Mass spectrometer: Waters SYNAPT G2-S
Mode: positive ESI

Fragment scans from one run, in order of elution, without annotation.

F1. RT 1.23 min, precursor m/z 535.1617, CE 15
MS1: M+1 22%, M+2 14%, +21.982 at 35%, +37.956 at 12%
Mass I(rel)
126.025 22
127.032 51
159.005 10
185.097 30
186.106 58
218.075 24
218.080 33
230.096 18
231.043 13
256.074 31
362.129 27
491.172 100
492.172 18
493.171 23

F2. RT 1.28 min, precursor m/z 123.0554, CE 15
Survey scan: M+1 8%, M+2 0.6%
Mass I(rel)
100.080 13
109.907 12
116.088 12
123.051 17
123.056 100

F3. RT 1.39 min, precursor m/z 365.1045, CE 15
Mass I(rel)
109.052 6
110.033 5
110.037 5
135.030 53
136.032 5
149.056 5
152.057 100
153.056 6
175.005 5
175.013 4
203.048 5
241.152 5
287.016 4
365.104 57

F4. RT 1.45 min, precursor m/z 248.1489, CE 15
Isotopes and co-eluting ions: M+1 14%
Mass I(rel)
103.038 100
103.042 37
103.964 32
104.042 36
114.024 45
136.063 89
136.967 63
137.048 63
144.102 42
147.986 45
163.978 67
190.076 32
198.997 32
248.153 76

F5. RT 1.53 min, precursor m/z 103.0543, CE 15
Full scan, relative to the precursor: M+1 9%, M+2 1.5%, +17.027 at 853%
Mass I(rel)
103.052 75
103.058 100

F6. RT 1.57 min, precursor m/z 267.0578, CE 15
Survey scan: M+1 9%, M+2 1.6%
Mass I(rel)
120.085 83
122.070 59
125.038 61
136.058 65
138.021 81
139.011 64
140.957 100
148.016 48
164.132 52
168.036 45
176.007 52
178.974 48
201.044 71
205.964 65

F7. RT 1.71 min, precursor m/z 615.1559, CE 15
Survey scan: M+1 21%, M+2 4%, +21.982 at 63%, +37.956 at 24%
Mass I(rel)
130.050 21
131.046 25
177.033 28
185.038 27
199.071 15
231.043 100
232.046 41
233.039 37
235.021 12
237.018 14
288.064 12
355.074 14
356.074 19
357.070 32

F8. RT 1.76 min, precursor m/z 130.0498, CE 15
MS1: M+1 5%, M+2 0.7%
Mass I(rel)
102.905 27
102.983 36
105.879 49
106.110 63
107.043 34
108.930 34
109.006 56
110.846 54
112.908 31
114.960 36
116.852 47
119.913 31
121.073 100
127.971 44

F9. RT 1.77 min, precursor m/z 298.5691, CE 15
Mass I(rel)
110.059 24
131.044 27
142.049 33
154.051 44
165.067 20
186.028 18
187.054 21
193.106 22
211.073 65
212.075 24
249.185 17
257.074 100
257.087 25
291.063 19

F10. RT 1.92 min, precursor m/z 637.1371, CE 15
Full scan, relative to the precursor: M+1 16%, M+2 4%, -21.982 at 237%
Mass I(rel)
233.002 14
251.063 14
278.073 23
279.059 17
362.044 27
363.046 24
364.039 37
377.050 12
377.058 17
378.059 28
379.050 35
507.099 49
508.093 69
637.137 100

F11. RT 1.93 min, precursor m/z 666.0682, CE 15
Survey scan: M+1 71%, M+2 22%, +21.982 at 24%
Mass I(rel)
154.018 35
172.959 59
185.038 39
231.043 79
288.064 100
289.018 51
290.956 29
292.955 28
299.000 54
299.984 28
317.011 46
359.994 47
361.006 28
362.005 37

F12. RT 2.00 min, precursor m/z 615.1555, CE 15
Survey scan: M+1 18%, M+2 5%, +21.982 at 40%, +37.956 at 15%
Mass I(rel)
130.050 23
131.045 23
177.033 24
185.038 28
186.041 10
199.072 15
231.043 100
232.046 48
233.040 41
235.020 15
237.016 16
355.073 24
356.076 24
357.069 41

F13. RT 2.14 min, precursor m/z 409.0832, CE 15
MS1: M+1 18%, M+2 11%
Mass I(rel)
109.074 5
113.017 7
139.031 9
140.069 5
153.068 4
155.086 4
185.038 40
186.038 5
187.030 4
187.039 5
231.043 100
232.043 9
272.167 4
366.075 4

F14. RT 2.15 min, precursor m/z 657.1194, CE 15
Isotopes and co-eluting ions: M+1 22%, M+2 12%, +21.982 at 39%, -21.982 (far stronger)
Mass I(rel)
120.003 9
189.024 42
225.023 10
254.982 13
300.059 12
301.039 21
318.066 21
332.027 11
352.051 24
384.028 25
399.038 14
528.075 31
528.090 12
657.122 100

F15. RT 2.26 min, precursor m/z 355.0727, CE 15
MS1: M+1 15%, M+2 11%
Mass I(rel)
116.017 53
130.068 46
136.065 100
152.903 57
156.117 44
158.095 54
168.091 50
175.117 39
177.036 94
179.055 91
202.042 46
209.975 52
226.026 44
291.139 41

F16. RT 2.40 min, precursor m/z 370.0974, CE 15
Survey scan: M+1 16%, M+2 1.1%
Mass I(rel)
120.965 56
130.087 47
134.059 69
136.063 100
165.938 56
176.938 67
194.083 65
199.072 49
208.064 61
211.018 49
231.041 55
281.055 59
296.194 48
311.828 52

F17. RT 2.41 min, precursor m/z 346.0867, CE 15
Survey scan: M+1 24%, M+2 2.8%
Mass I(rel)
119.035 5
136.062 100
139.945 3
158.914 5
165.948 6
165.967 4
174.920 4
190.989 3
204.833 4
222.964 3
231.041 5
231.126 4
273.898 5
278.854 4

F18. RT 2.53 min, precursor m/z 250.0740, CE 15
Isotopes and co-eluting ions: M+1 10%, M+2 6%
Mass I(rel)
103.056 84
113.942 52
132.044 63
134.028 100
136.063 98
149.907 49
160.046 56
189.981 98
190.848 69
190.993 58
191.975 52
194.103 49
207.109 73
242.930 55

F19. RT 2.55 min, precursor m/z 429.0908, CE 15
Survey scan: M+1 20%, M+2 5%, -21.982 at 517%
Mass I(rel)
136.060 13
137.059 6
140.069 5
177.051 5
180.007 33
180.026 14
230.831 6
262.971 6
275.984 5
276.032 6
283.159 5
294.039 18
295.200 7
429.087 100

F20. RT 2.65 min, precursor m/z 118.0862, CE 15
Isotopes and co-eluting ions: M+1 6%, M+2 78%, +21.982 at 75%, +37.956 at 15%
Mass I(rel)
102.045 22
103.054 38
118.084 100

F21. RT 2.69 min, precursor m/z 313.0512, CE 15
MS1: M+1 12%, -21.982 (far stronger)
Mass I(rel)
166.032 3
180.084 5
181.010 100
182.014 12
256.108 4
313.049 6

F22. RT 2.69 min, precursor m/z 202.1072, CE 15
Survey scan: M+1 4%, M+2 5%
Mass I(rel)
102.047 65
112.114 99
113.060 100
117.053 65
142.896 89
144.863 68
147.035 100
148.061 62
159.015 96
175.114 59
177.027 65
177.065 86
189.103 78
202.104 76

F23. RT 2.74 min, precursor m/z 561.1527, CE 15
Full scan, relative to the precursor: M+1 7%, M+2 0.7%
Mass I(rel)
137.046 7
159.027 100
160.023 7
160.030 29
160.034 9
291.069 38
292.067 17
292.075 24
293.074 11
327.004 5

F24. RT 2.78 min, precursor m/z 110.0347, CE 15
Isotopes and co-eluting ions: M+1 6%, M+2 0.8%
Mass I(rel)
110.034 100

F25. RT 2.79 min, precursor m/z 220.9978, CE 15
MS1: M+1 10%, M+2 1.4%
Mass I(rel)
106.007 12
118.067 7
119.048 8
137.047 28
147.925 7
161.029 11
165.024 12
174.992 100
175.128 6
175.999 11
177.025 14
178.964 6
191.976 14
193.006 16

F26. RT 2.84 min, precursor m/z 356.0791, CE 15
Mass I(rel)
136.968 20
137.045 53
164.963 19
174.993 100
178.985 11
191.972 28
193.004 12
205.973 8
207.963 15
207.968 40
220.998 19
225.979 8
311.030 45
312.028 7

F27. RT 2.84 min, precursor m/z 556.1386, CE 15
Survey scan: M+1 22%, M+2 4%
Mass I(rel)
137.046 3
159.028 100
291.069 64
311.031 6

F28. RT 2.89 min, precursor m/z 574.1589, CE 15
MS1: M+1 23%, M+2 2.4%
Mass I(rel)
159.027 12
174.039 100
175.041 6
291.070 5
306.080 89
307.040 13
307.048 4
307.084 13

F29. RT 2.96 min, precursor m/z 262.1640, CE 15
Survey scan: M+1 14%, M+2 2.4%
Mass I(rel)
110.032 10
126.950 14
136.968 14
137.045 100
137.069 10
144.102 29
172.149 9
190.967 81
191.972 14
192.980 55
193.981 9
196.994 9
208.977 13
221.041 7

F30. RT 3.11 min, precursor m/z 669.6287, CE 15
Mass I(rel)
120.079 55
272.122 26
324.020 27
347.099 64
509.134 38
509.147 63
588.283 36
619.620 32
628.200 26
631.282 29
639.970 38
660.286 26
663.630 39
669.635 100

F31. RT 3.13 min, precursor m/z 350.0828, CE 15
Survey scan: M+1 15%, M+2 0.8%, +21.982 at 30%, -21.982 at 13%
Mass I(rel)
109.041 36
110.976 51
120.084 32
136.062 52
137.046 29
152.027 51
153.066 29
156.081 40
174.010 100
174.993 48
183.090 38
193.003 38
203.093 29
280.095 30

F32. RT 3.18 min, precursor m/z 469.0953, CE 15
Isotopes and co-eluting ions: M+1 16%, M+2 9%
Mass I(rel)
147.984 4
155.085 3
159.021 3
169.135 3
174.995 5
175.004 13
210.050 3
245.862 3
265.031 3
316.076 3
340.067 3
350.184 3
404.662 3
469.096 100

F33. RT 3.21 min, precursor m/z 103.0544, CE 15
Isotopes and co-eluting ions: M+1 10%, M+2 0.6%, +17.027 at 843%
Mass I(rel)
100.946 19
103.054 100

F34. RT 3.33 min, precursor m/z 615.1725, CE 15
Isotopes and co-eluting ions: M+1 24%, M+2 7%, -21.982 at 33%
Mass I(rel)
136.062 4
159.027 27
159.033 6
231.041 3
317.080 5
317.090 3
395.140 4
451.871 3
453.114 3
479.135 36
480.132 6
606.607 4
615.169 100
615.181 58

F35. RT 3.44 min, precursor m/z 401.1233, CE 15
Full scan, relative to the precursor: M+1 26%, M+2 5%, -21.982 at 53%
Mass I(rel)
112.089 6
116.071 14
158.093 6
268.141 7
298.059 31
299.067 14
304.162 5
304.167 10
314.056 100
315.062 17
316.056 10
327.082 13
327.088 33
328.093 19

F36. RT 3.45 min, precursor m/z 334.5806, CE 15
Mass I(rel)
108.045 29
110.070 59
115.010 29
121.041 27
122.071 100
123.079 47
123.083 28
125.074 31
167.205 28
186.101 32
199.067 36
265.110 31
276.082 32
297.081 42

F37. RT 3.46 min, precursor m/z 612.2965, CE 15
Mass I(rel)
131.044 41
131.993 25
177.035 42
181.099 26
199.071 32
231.042 100
235.023 24
249.060 33
260.121 39
313.975 29
335.172 66
355.069 52
612.290 75
612.304 92

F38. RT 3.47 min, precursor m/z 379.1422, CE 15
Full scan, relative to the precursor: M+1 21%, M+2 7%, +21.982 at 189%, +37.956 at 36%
Mass I(rel)
110.072 69
120.081 72
129.102 79
137.046 76
158.096 56
165.965 55
178.940 55
207.111 53
217.138 71
229.026 82
240.109 65
245.878 100
249.059 86
276.075 67

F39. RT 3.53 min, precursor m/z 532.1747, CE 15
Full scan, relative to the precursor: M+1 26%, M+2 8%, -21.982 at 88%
Mass I(rel)
122.072 31
156.077 33
207.078 32
249.059 61
249.066 32
359.197 39
420.422 69
429.110 88
429.120 38
434.503 41
445.105 100
445.117 71
506.013 48
524.261 37

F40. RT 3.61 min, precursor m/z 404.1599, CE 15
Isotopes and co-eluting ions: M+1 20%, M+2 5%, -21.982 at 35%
Mass I(rel)
148.007 22
149.012 5
164.002 25
165.009 18
175.073 5
191.997 40
192.057 29
193.059 5
207.080 36
251.070 6
301.097 15
317.092 100
318.095 21
404.158 10

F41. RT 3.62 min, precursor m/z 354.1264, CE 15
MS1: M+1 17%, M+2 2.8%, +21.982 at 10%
Mass I(rel)
113.089 60
124.087 88
127.031 55
144.046 84
156.080 54
178.061 73
181.023 58
185.099 75
187.832 60
195.058 100
202.117 75
214.129 55
225.084 54
319.136 66

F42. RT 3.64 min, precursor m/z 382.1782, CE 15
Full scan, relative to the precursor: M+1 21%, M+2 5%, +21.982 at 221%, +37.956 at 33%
Mass I(rel)
125.017 5
126.025 28
127.030 3
157.068 4
170.074 5
185.098 100
186.102 14
187.095 5
338.190 4

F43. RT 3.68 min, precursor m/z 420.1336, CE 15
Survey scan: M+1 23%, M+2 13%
Mass I(rel)
109.050 13
136.062 48
249.062 21
258.014 13
299.075 12
317.094 28
333.064 100
333.086 62
334.069 19
335.102 12
346.098 12
376.973 17
403.978 12
420.131 30

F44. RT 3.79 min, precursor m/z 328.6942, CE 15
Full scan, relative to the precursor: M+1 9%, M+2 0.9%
Mass I(rel)
110.070 58
115.054 71
120.042 60
129.104 45
132.080 73
137.073 44
160.074 46
198.086 53
205.155 46
217.849 44
229.878 60
232.830 100
273.839 60
326.770 56

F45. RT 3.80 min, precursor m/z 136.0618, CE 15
Mass I(rel)
110.059 29
119.031 47
119.036 48
120.040 29
136.062 100

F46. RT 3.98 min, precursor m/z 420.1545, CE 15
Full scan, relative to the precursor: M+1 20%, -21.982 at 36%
Mass I(rel)
136.062 78
136.928 9
172.085 16
184.085 9
243.088 19
299.081 22
303.080 20
315.079 22
315.105 14
333.090 100
334.092 15
394.985 17
401.994 11
420.155 13

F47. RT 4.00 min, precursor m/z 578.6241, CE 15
Mass I(rel)
129.101 100
254.125 47
265.810 55
331.650 42
364.159 61
484.244 38
512.541 38
520.930 53
521.132 38
521.270 85
554.773 49
561.269 41
573.291 88
573.933 43

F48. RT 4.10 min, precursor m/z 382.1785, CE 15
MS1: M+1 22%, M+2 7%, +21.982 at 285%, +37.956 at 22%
Mass I(rel)
125.017 7
126.025 33
127.030 5
157.068 3
170.075 5
185.098 100
186.098 5
186.103 6
187.095 3
338.190 4

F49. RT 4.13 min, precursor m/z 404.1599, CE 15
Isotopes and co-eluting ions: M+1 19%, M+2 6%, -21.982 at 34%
Mass I(rel)
148.006 27
149.015 8
164.002 34
165.009 15
175.072 4
176.080 4
191.996 38
192.057 25
207.080 33
251.070 7
301.096 17
317.092 100
318.095 18
404.160 8

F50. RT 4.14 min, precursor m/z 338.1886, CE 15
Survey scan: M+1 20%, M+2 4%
Mass I(rel)
125.017 8
126.025 35
127.032 4
157.066 3
170.075 3
185.098 100
186.101 13
187.095 6

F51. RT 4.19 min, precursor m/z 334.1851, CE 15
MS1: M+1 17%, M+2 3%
Mass I(rel)
109.065 52
110.073 7
122.071 8
126.024 19
127.032 4
127.075 5
137.060 53
138.064 4
144.104 10
170.075 7
185.098 100
203.222 5
211.095 5
334.184 37

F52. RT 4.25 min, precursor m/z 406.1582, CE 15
Mass I(rel)
110.072 84
119.048 43
120.083 79
129.103 49
130.048 64
136.006 46
136.063 94
164.073 45
193.027 100
273.119 47
274.930 41
280.934 63
310.174 69
337.962 43

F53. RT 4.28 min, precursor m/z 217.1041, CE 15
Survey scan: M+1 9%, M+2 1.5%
Mass I(rel)
108.052 66
115.054 38
118.920 69
130.068 100
135.124 71
141.009 62
145.909 38
156.931 36
168.008 33
171.081 52
183.982 34
187.022 56
202.079 39
217.103 44

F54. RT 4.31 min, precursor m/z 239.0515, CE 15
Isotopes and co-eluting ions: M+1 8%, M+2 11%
Mass I(rel)
104.052 62
114.051 59
119.060 59
141.069 56
141.100 74
150.909 51
165.215 51
172.088 100
172.859 85
175.977 95
179.028 85
179.913 51
191.054 82
212.965 53

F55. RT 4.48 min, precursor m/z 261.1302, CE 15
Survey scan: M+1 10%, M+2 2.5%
Mass I(rel)
110.071 2
116.074 2
132.902 2
137.951 3
149.105 2
162.075 2
170.027 2
173.098 3
185.100 3
189.051 3
192.861 3
225.172 2
226.091 3
261.130 100

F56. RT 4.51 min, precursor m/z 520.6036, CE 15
Mass I(rel)
129.101 24
136.061 22
208.068 19
247.145 17
270.094 20
340.047 100
341.053 16
382.727 16
407.009 28
434.233 22
440.127 20
484.906 15
497.374 23
506.226 18

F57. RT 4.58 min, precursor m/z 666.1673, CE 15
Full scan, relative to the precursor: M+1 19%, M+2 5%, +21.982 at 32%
Mass I(rel)
131.044 18
293.097 37
294.101 24
295.094 35
437.151 37
438.153 100
439.148 90
440.148 20
536.128 17
537.122 21
567.193 61
568.189 57
568.202 21
666.170 54

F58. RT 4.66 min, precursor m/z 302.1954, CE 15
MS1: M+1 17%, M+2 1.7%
Mass I(rel)
102.092 61
107.061 69
125.108 55
155.086 85
156.894 48
158.095 76
169.042 55
181.057 51
183.085 68
184.169 64
195.205 56
227.886 49
237.137 48
302.197 100

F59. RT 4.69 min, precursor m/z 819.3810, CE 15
Mass I(rel)
775.028 4
779.362 4
785.032 4
789.030 4
794.713 4
795.032 11
803.706 4
804.707 8
805.037 7
805.376 5
809.381 4
809.720 7
810.054 6
819.380 100

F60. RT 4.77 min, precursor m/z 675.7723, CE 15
Mass I(rel)
147.090 30
147.094 14
234.997 79
467.713 15
538.196 48
538.696 25
573.711 51
573.723 52
574.219 100
574.717 31
611.240 22
611.747 16
646.755 55
647.257 24

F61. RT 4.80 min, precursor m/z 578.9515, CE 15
Mass I(rel)
129.103 63
213.121 56
373.709 58
382.202 52
423.133 61
468.181 100
468.191 57
490.162 56
497.766 53
515.694 63
542.577 49
548.557 60
558.203 49
571.772 48

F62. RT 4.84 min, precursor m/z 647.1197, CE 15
Mass I(rel)
129.102 75
213.086 62
230.089 45
303.151 47
418.174 65
551.198 64
568.766 46
579.775 49
603.640 58
610.944 51
621.505 100
627.617 57
634.711 57
644.637 85

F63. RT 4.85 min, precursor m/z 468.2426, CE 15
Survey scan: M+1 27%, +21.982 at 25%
Mass I(rel)
110.071 41
116.070 41
127.086 39
129.103 29
155.082 62
164.069 30
199.108 32
256.128 59
295.094 43
335.167 36
335.177 32
366.695 31
407.223 31
468.243 100

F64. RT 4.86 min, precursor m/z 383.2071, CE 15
Mass I(rel)
104.108 35
110.069 64
129.102 100
187.102 44
208.145 35
209.092 67
226.118 40
228.020 37
241.126 38
257.914 72
265.136 38
274.129 46
331.173 53
353.223 44

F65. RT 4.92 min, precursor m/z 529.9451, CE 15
Mass I(rel)
110.072 70
121.960 44
129.102 45
165.100 40
226.117 51
355.192 50
378.455 73
407.256 41
437.683 47
442.247 100
471.241 63
485.727 55
508.276 45
522.526 60

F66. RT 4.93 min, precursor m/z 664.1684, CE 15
Mass I(rel)
142.086 10
147.092 37
177.034 13
184.097 10
231.040 10
259.109 10
293.096 23
437.148 100
438.150 17
438.162 10
439.152 21
503.163 10
566.192 90
664.163 28

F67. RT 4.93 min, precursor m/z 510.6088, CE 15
Mass I(rel)
110.071 77
115.088 63
129.102 100
172.095 60
247.107 89
274.083 62
279.157 75
345.657 76
354.155 61
471.756 75
485.237 60
489.205 62
491.225 65
502.208 88

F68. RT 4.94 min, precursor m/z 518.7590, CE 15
Mass I(rel)
120.081 54
126.055 88
129.102 98
197.111 69
223.155 65
264.102 68
304.076 100
337.090 64
392.202 57
448.924 91
475.129 69
495.659 54
498.233 61
509.276 64

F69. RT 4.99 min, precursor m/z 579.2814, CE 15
Mass I(rel)
129.102 100
185.093 74
195.076 49
235.199 49
260.107 71
278.704 48
412.239 49
467.896 61
482.706 52
491.500 64
520.700 49
528.737 47
555.758 70
566.981 87

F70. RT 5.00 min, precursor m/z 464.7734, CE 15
Mass I(rel)
129.101 54
135.065 17
136.062 28
136.076 15
139.086 26
155.082 23
162.076 51
173.094 15
183.078 25
192.051 18
234.063 27
252.071 100
253.074 36
273.119 14

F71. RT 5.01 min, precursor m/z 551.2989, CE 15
Mass I(rel)
110.072 37
129.102 100
136.076 50
175.051 37
199.105 41
303.104 68
341.182 45
355.200 55
367.210 36
430.681 38
501.786 36
537.968 45
547.591 46
551.293 98

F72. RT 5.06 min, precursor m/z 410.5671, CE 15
Mass I(rel)
102.054 48
110.071 62
115.086 48
120.081 93
129.102 100
136.062 48
139.029 43
155.080 58
157.012 43
221.100 48
296.115 56
323.046 60
353.128 48
359.656 57

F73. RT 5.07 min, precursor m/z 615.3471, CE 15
Mass I(rel)
129.102 65
212.072 49
275.106 41
358.137 50
456.224 54
489.179 70
534.793 66
562.168 42
567.274 48
602.307 46
602.770 43
603.298 58
610.002 57
615.351 100

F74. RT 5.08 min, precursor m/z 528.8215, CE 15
Mass I(rel)
110.072 100
116.071 54
136.076 63
264.180 49
272.160 47
327.090 67
327.168 69
386.129 56
401.274 47
451.225 60
471.216 50
506.243 50
511.727 75
513.262 56

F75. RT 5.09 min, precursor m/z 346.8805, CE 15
Mass I(rel)
112.089 19
114.106 15
119.051 12
129.104 13
130.052 13
136.063 100
137.066 12
156.079 19
163.087 18
191.034 17
204.833 71
248.832 12
256.104 13
311.068 13

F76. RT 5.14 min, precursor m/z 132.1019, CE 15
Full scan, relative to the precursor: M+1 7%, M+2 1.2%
Mass I(rel)
113.725 11
119.035 100
119.067 17

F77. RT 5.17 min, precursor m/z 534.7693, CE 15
Mass I(rel)
101.070 71
110.073 59
115.964 62
129.100 100
129.105 86
195.114 64
231.044 58
426.724 56
428.704 51
437.147 61
474.484 68
505.251 61
508.279 56
519.256 58

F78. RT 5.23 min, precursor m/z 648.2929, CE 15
Mass I(rel)
110.069 32
129.101 39
136.077 34
180.110 33
514.990 45
531.756 31
558.265 34
567.211 32
598.237 42
633.943 35
639.735 30
641.098 31
645.654 42
648.299 100

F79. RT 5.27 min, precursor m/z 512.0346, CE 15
Mass I(rel)
110.071 72
120.080 36
129.103 100
141.104 29
171.111 27
275.076 29
339.020 30
368.036 29
368.262 38
424.183 29
446.673 49
495.942 31
502.209 30
507.299 30

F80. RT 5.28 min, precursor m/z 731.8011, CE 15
Mass I(rel)
129.104 18
136.076 14
590.790 13
602.381 14
674.781 13
675.288 29
679.342 10
692.672 11
723.285 41
723.295 20
723.784 21
725.459 10
729.642 25
731.806 100

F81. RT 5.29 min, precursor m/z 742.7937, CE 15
Mass I(rel)
136.072 14
497.289 10
532.709 10
540.173 9
580.266 9
663.290 12
685.303 9
689.782 9
693.305 9
704.299 9
710.686 10
714.313 12
734.784 16
742.792 100

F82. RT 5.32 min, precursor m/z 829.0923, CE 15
Mass I(rel)
129.101 15
288.812 7
689.423 9
695.701 11
721.359 8
741.768 8
761.670 8
770.653 8
802.270 7
811.830 9
823.418 13
824.087 11
825.375 8
829.089 100

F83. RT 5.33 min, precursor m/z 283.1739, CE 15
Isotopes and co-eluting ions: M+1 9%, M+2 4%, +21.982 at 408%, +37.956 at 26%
Mass I(rel)
110.074 25
132.905 23
155.061 31
156.068 27
159.093 40
167.075 28
171.076 24
186.103 22
194.960 27
209.874 100
213.862 27
214.093 34
214.100 76
242.035 25

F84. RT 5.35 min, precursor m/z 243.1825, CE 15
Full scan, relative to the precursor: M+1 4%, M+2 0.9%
Mass I(rel)
100.074 47
103.055 58
106.140 68
120.043 51
127.030 53
130.065 98
145.104 100
146.147 57
147.983 45
148.061 58
152.903 58
170.060 58
173.892 57
198.982 60

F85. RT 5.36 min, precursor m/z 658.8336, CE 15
Mass I(rel)
129.101 32
384.191 32
436.719 29
456.211 30
482.710 30
549.644 35
563.944 29
601.162 34
617.273 30
619.916 35
638.260 33
657.150 32
658.833 100
658.842 46

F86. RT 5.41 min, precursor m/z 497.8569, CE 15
Mass I(rel)
110.071 22
129.102 100
130.048 22
130.108 23
136.061 47
167.119 41
173.095 23
187.207 22
399.733 27
442.226 25
462.733 22
478.734 24
480.238 23
480.742 28

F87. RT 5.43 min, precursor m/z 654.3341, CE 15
Mass I(rel)
129.102 100
185.090 60
240.097 47
430.725 40
527.912 61
561.280 32
581.711 43
599.800 31
612.339 49
616.915 37
626.780 31
632.653 32
649.342 38
650.024 32

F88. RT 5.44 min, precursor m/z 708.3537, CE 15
Mass I(rel)
110.071 60
424.222 51
559.280 55
571.317 46
579.771 55
615.450 53
637.318 66
642.800 51
658.075 100
667.330 70
684.770 66
703.338 53
704.356 63
708.348 99

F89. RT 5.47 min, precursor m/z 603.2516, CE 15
Mass I(rel)
111.053 48
115.085 62
207.792 49
226.118 58
341.182 100
409.740 47
431.230 48
513.614 45
540.264 59
552.223 46
560.176 48
566.777 45
582.275 56
594.143 50

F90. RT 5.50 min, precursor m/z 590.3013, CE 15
Mass I(rel)
129.102 100
136.077 43
152.145 35
172.110 40
226.116 39
275.119 42
420.190 47
492.204 37
523.788 41
548.809 43
575.222 40
584.505 53
588.713 52
590.308 65

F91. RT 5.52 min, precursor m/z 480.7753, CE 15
Mass I(rel)
106.914 23
110.071 27
121.083 19
129.102 100
136.074 20
177.194 19
226.147 20
240.138 22
253.168 34
293.337 19
307.060 20
399.234 44
420.110 30
445.022 19
